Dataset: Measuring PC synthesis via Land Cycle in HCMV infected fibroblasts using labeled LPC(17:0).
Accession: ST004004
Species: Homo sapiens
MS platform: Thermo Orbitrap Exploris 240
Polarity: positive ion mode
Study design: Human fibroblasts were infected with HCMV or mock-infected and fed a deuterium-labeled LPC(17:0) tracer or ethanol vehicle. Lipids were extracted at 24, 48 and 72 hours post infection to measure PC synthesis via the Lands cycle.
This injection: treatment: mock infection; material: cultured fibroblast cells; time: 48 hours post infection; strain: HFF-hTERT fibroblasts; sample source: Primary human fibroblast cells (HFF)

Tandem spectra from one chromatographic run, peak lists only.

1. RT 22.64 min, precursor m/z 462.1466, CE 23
60.9739 44
71.0037 48
80.9190 47
125.8403 52
168.9250 47
202.0658 96
202.0891 100
255.1561 46
265.7189 45
274.8208 45

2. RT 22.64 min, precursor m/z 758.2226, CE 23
184.0732 23
221.0846 14
239.0953 14
281.0510 28
299.0616 100
355.0701 39
359.0283 38
415.0366 36
429.0888 57
503.1067 48

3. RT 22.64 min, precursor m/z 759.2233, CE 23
184.0733 100
299.0615 54
300.0619 36
355.0702 18
359.0291 19
415.0363 21
416.0372 19
429.0884 31
430.0887 28
504.1084 25

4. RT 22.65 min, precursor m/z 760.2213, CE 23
184.0732 100
299.0616 59
300.0628 19
301.0600 29
355.0715 23
417.0358 26
429.0892 26
431.0883 20
503.1076 18
505.1055 42

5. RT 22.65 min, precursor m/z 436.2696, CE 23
55.5092 100
60.2944 89
63.1604 98
74.7204 88
108.4052 85
191.7113 99
223.8286 90
234.3379 94
237.8372 86

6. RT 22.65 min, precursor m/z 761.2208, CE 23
184.0733 100
202.0658 5
299.0621 9
300.0627 5
430.0906 6
431.0869 5
504.1086 7
505.1043 4
506.1042 6
761.2218 12

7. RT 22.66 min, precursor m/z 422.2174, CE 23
84.9242 94
87.9097 90
177.9060 95
286.0212 100

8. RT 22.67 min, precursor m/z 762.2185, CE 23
158.9651 5
184.0733 100
185.0771 15
301.0609 6
431.0879 7
457.8329 6
573.3653 6
577.5190 17
603.0108 6
759.2827 5

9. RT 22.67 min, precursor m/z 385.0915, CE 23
97.0073 10
119.8829 8
136.0918 10
293.0063 10
385.0918 100

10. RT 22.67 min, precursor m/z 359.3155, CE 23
68.9245 76
91.0422 83
116.0706 100
129.1350 79
156.0603 81
189.7855 77

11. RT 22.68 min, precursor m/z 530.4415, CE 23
170.9713 51
188.8291 70
191.0368 56
202.0657 100
324.9285 50
418.4882 60
528.4714 59

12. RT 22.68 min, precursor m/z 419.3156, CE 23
51.9660 91
108.9837 94
203.1336 87
250.2747 78
279.1404 82
361.1548 100

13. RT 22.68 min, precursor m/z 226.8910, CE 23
59.2333 36
85.3629 46
98.7155 46
100.1829 43
131.3632 45
136.7528 50
226.8905 100

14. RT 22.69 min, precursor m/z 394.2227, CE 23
59.8989 88
62.9671 85
103.9813 100
132.0017 83
145.9826 93
221.0693 94

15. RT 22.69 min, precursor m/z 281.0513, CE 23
57.1398 53
68.2044 64
98.6957 55
103.7532 57
117.9114 52
124.7776 56
181.6465 56
227.4514 64
256.7302 57
281.0511 100

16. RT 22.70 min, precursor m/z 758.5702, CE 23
184.0733 23
221.0850 18
239.0954 22
281.0513 26
299.0617 100
355.0700 45
359.0288 38
415.0362 40
429.0884 53
503.1071 52

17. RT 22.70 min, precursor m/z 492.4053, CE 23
57.4051 61
65.1560 57
73.1633 60
101.2254 62
133.1785 59
135.9097 60
137.6460 63
138.2257 60
202.0657 100
251.5466 58

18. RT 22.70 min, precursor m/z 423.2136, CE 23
121.8904 86
134.0840 100
210.8701 81
267.2277 82
319.8375 100

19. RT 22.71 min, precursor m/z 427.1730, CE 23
202.0657 14
277.2656 9
304.0934 12
427.1724 100

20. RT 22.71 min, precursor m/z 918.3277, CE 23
218.1962 100
220.9664 89
245.0802 89
392.4806 79
743.6613 93
876.7318 94

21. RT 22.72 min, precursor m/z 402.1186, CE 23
104.0974 100
125.9913 97
173.2020 80
217.1797 87
237.1732 86

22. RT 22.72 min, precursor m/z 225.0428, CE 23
69.9096 44
134.1005 41
225.0437 100

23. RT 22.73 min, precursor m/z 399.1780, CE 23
108.1314 2
207.2568 2
211.0047 2
344.7913 2
351.9608 1
399.1777 100

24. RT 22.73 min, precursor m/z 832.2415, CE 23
202.0889 14
210.8674 11
221.0851 12
239.0957 21
281.0515 16
299.0618 44
355.0702 100
415.0379 16
429.0894 15
503.1059 11

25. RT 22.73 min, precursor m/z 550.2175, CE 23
59.9438 87
82.9695 89
114.8477 97
150.1499 97
165.8043 96
212.7504 100
246.7560 91
364.1611 92

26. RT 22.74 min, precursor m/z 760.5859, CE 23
184.0729 87
281.0512 40
299.0616 100
300.0635 42
301.0592 53
355.0700 45
429.0895 55
430.0895 42
431.0872 60
505.1065 82

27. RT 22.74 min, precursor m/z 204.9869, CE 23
46.9317 12
46.9333 14
86.9871 14
161.0958 12
202.0657 18
204.9874 100

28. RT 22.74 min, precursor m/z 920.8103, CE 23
173.8607 61
202.0659 94
202.0889 100
211.8383 54
325.1131 80
854.9116 60

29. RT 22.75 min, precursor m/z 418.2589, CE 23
50.9510 55
63.0901 51
73.0788 55
88.9778 53
122.0387 57
202.0890 100
313.7786 60

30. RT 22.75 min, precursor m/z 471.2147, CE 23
84.9935 18
332.2604 21
364.4235 20
404.7097 18
446.7231 21
471.2137 100
